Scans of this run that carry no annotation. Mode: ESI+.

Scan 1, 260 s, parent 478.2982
109.0682:96 115.0760:51 125.0966:75 154.0590:50 166.1360:70 175.1091:62 177.1266:65 183.1373:51 195.0606:65 237.1228:60 281.1932:55 337.1608:57 443.2296:56 443.3098:72 461.2167:59 475.2551:67 476.2597:63 478.2935:100

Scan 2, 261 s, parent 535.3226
93.0697:13 125.1009:13 127.0756:13 153.0960:13 234.0812:14 235.1405:12 243.1455:12 265.0944:12 292.1931:16 295.1274:21 307.1412:12 321.1692:13 332.1537:12 381.2056:12 457.2846:12 533.2664:26 533.3026:33 535.3206:100

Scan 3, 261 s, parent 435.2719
134.0514:31 152.0802:23 173.1352:22 178.0826:24 181.0926:27 189.1579:22 195.0670:26 203.0662:31 203.1465:26 227.1282:38 228.1302:26 275.1564:23 329.0724:25 393.2630:33 415.2321:74 416.2385:43 417.2276:23 433.2557:100

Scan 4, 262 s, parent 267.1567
99.0425:12 107.0815:9 135.1138:17 147.1181:11 153.1302:20 162.1013:9 167.1477:10 179.1389:11 189.0946:6 189.1248:12 197.1519:10 209.1459:11 239.1671:8 249.1152:10 249.1833:19 251.1134:8 251.1929:8 267.1559:100

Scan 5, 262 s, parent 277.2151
97.0651:48 107.0547:44 135.1225:51 149.1279:44 151.1147:40 177.0860:50 177.1647:39 181.1312:33 190.1597:41 191.1026:45 231.1389:31 231.9270:24 237.1903:36 241.1747:34 259.1276:23 259.1706:70 260.1729:44 277.2121:100

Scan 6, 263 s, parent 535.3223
85.0674:10 95.0480:14 127.1158:10 163.0456:10 245.1481:9 249.1540:17 267.1489:9 267.1824:11 298.2056:11 309.1646:14 355.1415:10 375.2260:14 393.2350:9 419.2355:9 517.3256:15 532.3071:10 533.3074:42 535.3210:100

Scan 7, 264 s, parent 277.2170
127.0769:19 139.0773:30 153.0719:22 157.0472:34 161.1081:18 177.1330:17 184.1353:18 192.1020:17 195.1197:20 213.1153:17 231.1872:29 232.1318:20 241.1209:19 259.1362:18 259.1706:17 262.2480:26 267.1570:28 277.2185:100

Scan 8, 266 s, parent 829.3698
127.0378:6 135.0265:5 243.0506:66 244.0553:14 245.0576:7 251.0331:5 255.2317:24 261.0610:8 273.2381:10 359.0639:6 377.0712:100 378.0748:30 395.0815:46 396.0910:9 521.1146:10 539.1321:12 557.1368:13 558.1297:6

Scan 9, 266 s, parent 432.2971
118.0519:31 127.1123:10 133.0997:19 143.1104:15 164.0385:11 171.1064:13 198.1533:10 213.0751:10 230.1524:9 237.1452:11 251.1589:11 255.2330:35 261.1440:10 273.1843:10 275.2376:11 377.2662:15 395.2832:22 432.2954:100

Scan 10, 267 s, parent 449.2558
93.0717:14 99.0488:13 139.0490:11 162.0639:12 175.0761:14 183.1050:19 193.1207:20 251.1640:11 301.0376:11 307.0813:12 307.1850:11 318.1981:13 349.1705:15 429.2336:11 433.2566:16 447.1890:13 447.2428:15 449.2587:100

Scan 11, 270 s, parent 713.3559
145.0508:12 146.0520:7 177.0575:10 207.1456:7 243.0500:8 255.2318:14 261.0629:100 262.0678:28 271.0869:8 279.0744:8 308.1914:7 405.1022:20 406.1117:8 423.1159:26 425.1165:7 435.3126:7 441.1229:33 509.2501:7

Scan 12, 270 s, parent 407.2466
101.0612:12 121.0408:9 139.0473:19 149.1300:9 169.0903:10 189.1122:8 205.1231:13 209.1374:9 211.1002:9 246.1047:8 257.0468:8 271.1690:8 283.0526:12 369.2297:12 389.2546:9 391.2482:14 405.2519:7 407.2509:100

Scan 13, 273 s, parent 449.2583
95.0624:12 97.1036:11 137.1029:12 145.1051:12 157.0967:20 169.0915:13 193.1249:21 203.1127:13 221.0953:12 239.1741:14 243.1418:13 245.1409:28 329.2273:15 337.1992:12 414.2583:14 429.2513:18 447.2607:36 449.2637:100

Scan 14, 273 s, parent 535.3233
125.0631:13 130.0780:14 144.1061:21 145.0454:13 147.1210:14 163.1167:15 168.0622:13 169.0903:17 191.1012:15 197.1203:15 296.1816:14 333.2020:15 337.1085:16 349.1762:14 381.2359:13 501.3122:14 533.3101:79 535.3226:100

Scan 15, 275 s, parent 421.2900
99.0418:8 105.0726:7 125.0946:7 133.0630:8 153.0837:11 163.1162:10 179.1031:8 197.0888:8 215.1239:13 237.1074:7 240.2310:77 241.1046:7 268.1404:7 332.1251:7 385.2386:9 405.2486:8 419.2716:40 421.2877:100

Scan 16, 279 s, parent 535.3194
101.0639:14 105.0724:14 125.0619:15 153.0500:14 159.1234:18 171.1204:13 184.0746:35 261.1098:17 263.1606:16 419.2374:17 461.3291:14 477.2867:15 516.3386:18 517.3114:16 518.3444:16 519.3265:33 533.3055:84 535.3244:100

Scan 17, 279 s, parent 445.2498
95.0641:66 151.1102:88 171.1127:88 173.1367:55 179.1052:62 184.0694:63 191.1236:68 211.1361:57 221.1464:57 236.0966:55 239.1642:61 243.1053:61 264.2296:55 365.2526:56 409.2108:63 409.2986:65 443.2705:100 445.2437:80

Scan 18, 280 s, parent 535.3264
143.1044:15 184.0759:32 209.1304:13 225.1086:14 235.0780:14 236.1415:13 251.1227:17 275.1530:15 279.1514:13 355.2103:13 417.2272:13 419.2334:20 461.2443:17 515.3068:14 518.3212:25 533.3063:62 533.3824:19 535.3209:100

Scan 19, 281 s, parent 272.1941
81.0675:26 103.0374:27 129.0889:25 151.0790:28 155.1474:49 168.1486:24 173.1191:30 184.1917:35 213.1857:35 220.1942:32 225.1120:31 226.2125:26 229.2204:26 240.2291:100 241.2361:62 250.0106:23 253.1926:48 270.1895:26

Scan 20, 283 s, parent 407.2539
115.0408:8 121.0373:11 125.0946:8 185.1348:11 193.1626:8 221.1373:7 248.1756:8 257.0476:9 257.0915:9 360.2366:10 365.2142:8 370.2498:8 383.1431:7 389.2482:8 389.2997:12 405.2259:9 405.2674:19 407.2523:100

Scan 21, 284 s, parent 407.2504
93.0712:24 99.0616:19 113.0591:19 114.0683:21 151.1466:16 189.0852:17 191.1037:18 211.1509:20 219.1301:19 225.0826:27 262.1803:19 319.1492:17 351.2638:17 371.2570:25 377.2470:21 389.2327:21 405.2234:27 407.2505:100

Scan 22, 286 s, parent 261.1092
99.0448:9 150.0466:9 155.1040:9 171.0773:11 175.1233:13 184.0732:11 225.1469:12 227.1707:12 261.1095:100

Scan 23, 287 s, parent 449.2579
121.0416:15 152.0551:8 163.1141:8 167.1053:9 211.0954:10 234.0459:8 243.1400:8 281.1809:9 281.2277:8 291.2014:8 293.2128:9 321.2535:8 394.2964:8 431.2496:16 432.2618:11 447.2478:19 447.3081:9 449.2590:100

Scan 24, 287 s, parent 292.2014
83.0861:11 111.0776:11 119.0830:15 157.1052:10 175.0968:10 189.1658:8 217.1283:10 227.1852:10 229.1560:8 238.1877:8 239.1873:15 242.2473:10 254.2531:8 255.2464:10 273.1888:100 273.2621:13 275.1886:23 290.2664:88

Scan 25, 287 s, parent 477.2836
136.1178:30 159.0887:29 165.0921:51 167.1058:42 168.0717:30 189.1262:51 195.1059:31 204.0963:39 219.1746:32 251.0769:35 303.2030:29 369.2415:32 431.1582:37 432.2834:48 463.2209:32 475.2567:73 475.2926:70 477.2804:100

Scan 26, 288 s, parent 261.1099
95.0861:9 184.9885:7 226.1616:7 227.1649:15 242.2437:16 244.1199:12 261.1091:100

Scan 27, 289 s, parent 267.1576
99.0763:15 121.0989:8 134.0677:6 145.0464:4 155.0459:17 181.0928:10 207.0632:8 221.1842:16 231.1331:9 248.2340:12 249.1514:15 255.0397:11 267.1556:100

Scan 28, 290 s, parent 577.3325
135.0819:15 161.0992:12 180.1064:14 227.1558:17 262.1820:13 294.2509:24 297.1753:14 345.2464:13 351.1814:18 365.1259:15 385.2047:12 470.2207:13 484.3329:13 525.3066:12 543.3096:23 574.3083:15 575.3134:61 577.3336:100

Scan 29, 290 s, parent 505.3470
184.0762:25 187.1091:19 207.1019:16 209.1344:21 229.0763:20 235.1703:16 259.1989:16 269.1768:16 293.2123:20 307.1979:16 319.1903:19 351.1732:18 397.2154:16 445.2713:21 487.3498:28 503.2932:48 503.3257:62 505.3465:100

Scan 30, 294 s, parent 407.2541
85.0667:3 95.0901:3 105.0347:3 111.0454:5 121.0412:21 139.0504:4 187.1186:3 189.1133:5 206.0052:3 225.1542:3 340.3046:4 346.2082:3 369.1794:3 373.2475:3 389.2426:21 390.2477:8 405.2638:7 407.2543:100

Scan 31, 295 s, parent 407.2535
99.0421:2 100.0821:2 101.0649:2 121.0405:10 139.0484:2 159.1175:2 168.0690:2 205.1906:3 229.0549:2 267.1589:3 316.1827:2 386.7686:2 389.2383:14 390.2442:3 391.2475:2 405.2213:5 405.2658:3 407.2524:100

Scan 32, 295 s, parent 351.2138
95.0951:7 135.0817:6 165.1297:7 174.0929:7 203.1818:7 204.1133:7 249.1507:11 255.1818:7 259.2006:9 275.1772:10 291.0794:8 293.1389:9 303.1819:10 317.2087:6 331.2655:9 349.1850:11 349.3336:7 351.2107:100

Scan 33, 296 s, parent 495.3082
127.0774:34 164.1541:25 172.0548:33 173.0972:23 174.0994:23 221.1531:27 245.1808:28 249.1196:26 273.1901:23 277.1386:43 304.1794:24 305.2443:25 337.1110:24 469.3325:24 477.2844:71 493.2701:50 493.3198:63 495.3043:100

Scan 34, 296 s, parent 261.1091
93.0733:14 107.0714:11 119.0809:11 143.1072:10 156.0728:8 177.0954:8 185.0590:2 195.1740:10 206.1703:12 210.1580:13 225.1737:13 227.1629:9 228.1661:10 243.1154:9 243.1534:17 259.1883:9 259.2448:8 261.1085:100

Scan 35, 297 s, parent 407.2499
111.0429:16 121.0447:16 125.0600:16 125.0967:16 135.0840:24 149.0960:14 193.0838:15 195.1024:13 235.1399:13 252.1780:18 279.2417:14 281.1259:13 293.2233:19 295.1691:19 334.2115:14 391.2493:15 405.2431:21 407.2505:100

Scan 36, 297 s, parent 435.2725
125.0948:13 127.0718:10 143.0857:12 171.1370:11 175.1473:10 183.0956:12 209.0810:13 211.1749:12 247.0269:10 319.1921:12 325.1142:10 385.1998:10 401.2517:12 415.2539:12 416.2561:24 417.2528:12 433.2539:51 435.2721:100

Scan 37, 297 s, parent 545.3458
86.0602:31 132.1021:29 159.1142:37 165.0925:37 209.1503:44 215.1438:29 231.0962:33 249.1536:43 277.1426:31 293.2149:70 307.1846:43 315.1880:31 334.1330:34 386.1382:33 431.2250:31 511.3229:43 543.3152:42 545.3498:100

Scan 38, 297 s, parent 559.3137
161.1358:68 183.1106:70 186.0852:58 193.1181:57 195.1698:61 213.1124:61 227.1323:74 233.1549:77 277.1381:100 319.1793:79 336.1406:65 344.1944:60 345.2013:68 346.1262:69 355.2235:56 445.2562:76 542.3017:59 557.3094:83

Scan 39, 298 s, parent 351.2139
119.0856:70 123.0804:39 173.0759:53 176.9940:38 189.1680:44 202.0843:41 215.0296:35 215.1810:56 226.1644:50 243.1794:39 245.1968:68 253.0932:36 255.8101:45 273.1241:32 309.1990:65 349.1932:100 349.2258:65 349.2656:45

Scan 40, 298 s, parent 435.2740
99.0811:9 105.0690:7 140.0658:9 171.1200:8 175.1464:9 178.0958:14 191.1016:7 207.1028:10 211.1593:10 223.1325:9 248.1718:7 259.0832:7 271.0633:8 275.1571:9 393.1847:7 417.2480:8 433.2527:32 435.2760:100

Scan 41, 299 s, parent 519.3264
91.0522:10 149.0955:13 165.0958:11 171.1350:9 181.1046:9 185.1226:10 233.1532:10 269.1145:10 350.2097:10 361.2420:17 403.2402:17 461.2777:14 500.3073:9 516.2936:9 517.2839:15 517.3278:17 517.3660:10 519.3230:100

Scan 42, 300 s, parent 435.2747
113.0589:7 147.1146:8 156.1490:9 223.1606:8 236.0934:7 262.1903:8 317.2023:7 353.0983:7 371.1493:7 375.1986:8 375.2417:6 389.2077:9 415.2404:7 416.2656:9 417.2500:9 418.2819:6 433.2561:41 435.2769:100

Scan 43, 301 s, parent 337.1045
81.0683:12 105.0403:12 150.0970:14 162.1065:18 171.1166:18 181.0821:10 182.0823:8 223.1666:9 236.1703:9 257.1850:9 281.2406:15 293.0299:9 306.1824:11 317.3021:16 335.1825:23 335.2192:44 335.2945:39 337.1077:100

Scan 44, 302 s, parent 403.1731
97.1030:8 98.0936:8 171.1339:10 175.1060:6 177.0510:9 183.1033:8 185.0943:10 205.0817:7 214.1199:9 242.1704:8 265.2276:11 289.2001:6 340.1768:7 351.2633:8 389.1683:8 401.2112:11 401.2757:12 403.1709:100

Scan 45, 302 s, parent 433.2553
97.0643:68 121.0412:100 137.1338:77 143.0896:65 173.1145:85 181.0861:66 193.1219:77 209.1309:71 215.1426:65 216.1459:64 231.0944:67 249.1733:73 279.2247:64 291.1594:77 305.1713:92 315.1563:91 397.2281:96 431.2367:87

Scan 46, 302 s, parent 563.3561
93.0699:12 119.0868:12 138.1010:12 147.1104:11 197.1391:12 199.1035:14 213.1178:12 231.0664:11 263.1424:11 267.1648:20 338.1700:14 346.2083:11 372.1989:14 524.3880:14 560.3067:13 561.2858:11 561.3425:100 563.3521:66

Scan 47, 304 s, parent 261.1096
107.0743:19 149.1335:15 209.1824:19 255.0917:16 261.1121:100

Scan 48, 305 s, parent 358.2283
129.1040:16 132.1061:11 137.0574:13 140.1173:19 156.0752:11 163.0731:10 185.1076:13 198.1205:14 254.2553:18 265.0965:14 277.2167:25 298.1194:12 298.2134:11 312.2194:12 338.2045:11 342.1971:11 356.2703:22 358.2275:100

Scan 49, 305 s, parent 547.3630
83.0510:10 133.0356:9 143.1106:10 199.1486:10 211.1451:10 227.1826:11 228.1638:11 231.2040:10 249.1902:13 267.1573:16 279.1541:12 293.1783:10 331.1985:12 409.1954:12 545.3008:22 545.3391:31 545.4056:9 547.3551:100

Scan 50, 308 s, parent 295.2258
91.0568:15 93.0705:14 97.1035:13 109.0613:15 123.1140:13 133.1040:14 151.1129:13 155.1052:13 163.1473:13 179.1431:13 189.1131:35 203.0902:15 231.2074:18 235.1706:12 251.2242:14 259.2256:13 277.2180:100 293.2081:28

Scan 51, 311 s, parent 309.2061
95.0837:22 123.0472:28 150.1302:27 167.1102:24 209.1564:25 211.1718:37 222.1015:17 235.1690:18 255.1727:20 257.1898:18 263.1907:30 272.1756:18 291.1978:100 292.1933:24 293.2228:23 307.1468:18 307.2536:17 309.2025:53

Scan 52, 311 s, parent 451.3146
117.0934:9 123.0854:8 125.0943:8 155.1080:18 193.2022:11 234.1927:8 235.1631:9 239.1210:11 262.1518:9 268.2657:100 269.2660:16 293.1119:8 335.1882:8 350.2183:12 449.2601:18 449.2820:20 449.3359:9 451.3208:72

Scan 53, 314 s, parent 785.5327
268.2625:100 269.2661:21 371.3257:76 372.3289:16 437.1916:2

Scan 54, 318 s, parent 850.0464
227.9272:6 247.9296:3 248.9084:4 267.9391:3 320.9167:3 321.9204:3 337.9455:3 339.9386:4 361.9532:3 431.9492:4 563.9688:4 583.9761:4 635.9896:5 675.9846:10 808.0026:100 809.0036:21 809.9974:5 850.0471:46

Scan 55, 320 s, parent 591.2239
91.0554:15 123.0822:15 137.0603:24 167.1061:16 189.0896:27 193.1016:14 203.1089:19 205.0507:20 244.2249:24 245.1398:19 247.0609:100 259.1551:14 294.2166:14 311.1275:16 327.1591:26 363.1759:15 459.2857:15 589.3206:16

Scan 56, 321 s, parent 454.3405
104.0703:8 143.1085:9 145.1022:7 149.1011:7 154.1289:9 155.0810:6 155.1052:9 175.1116:8 179.0785:7 207.1368:7 223.1402:9 262.1104:8 265.1919:7 381.3381:7 421.2800:6 435.3084:9 452.3264:7 454.3425:100

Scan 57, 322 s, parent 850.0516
144.1010:8 151.1178:10 184.0740:8 271.1787:8 311.1384:9 319.9316:9 359.9459:13 471.9610:9 563.9858:8 583.9771:9 655.9875:9 675.9834:21 676.9777:10 808.0010:100 809.0118:40 810.0134:12 847.4734:9 850.0433:49

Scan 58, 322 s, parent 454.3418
111.0836:29 127.1097:21 140.0238:23 168.9919:25 196.1428:23 203.1777:20 207.1371:24 207.1706:19 222.1582:21 225.1073:20 233.1517:21 237.0748:19 250.1844:21 338.2730:19 408.3289:25 442.2339:20 452.3125:20 454.3391:100

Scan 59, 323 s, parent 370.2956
86.0317:13 109.0649:13 121.1049:17 129.0547:14 135.1094:14 137.1340:17 141.0932:14 151.0680:13 197.0887:16 207.1122:19 223.1324:13 229.1983:36 233.1482:19 268.2650:93 269.2694:21 311.2337:13 317.1928:15 370.2901:100

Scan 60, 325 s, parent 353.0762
85.0979:20 153.0810:21 160.0699:17 164.1546:24 165.1299:18 175.1576:19 177.1124:21 179.0641:18 211.1452:18 217.1321:25 221.1214:19 277.1951:19 293.1742:19 336.2284:28 337.2123:18 351.1293:17 351.2160:43 353.0764:100

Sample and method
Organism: Homo sapiens
Mass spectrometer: maXis
Preparation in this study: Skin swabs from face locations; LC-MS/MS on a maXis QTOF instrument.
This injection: material: facial skin swab; time: day 1, 4 hours after first use; treatment: Colgate facial cleanser
Dataset: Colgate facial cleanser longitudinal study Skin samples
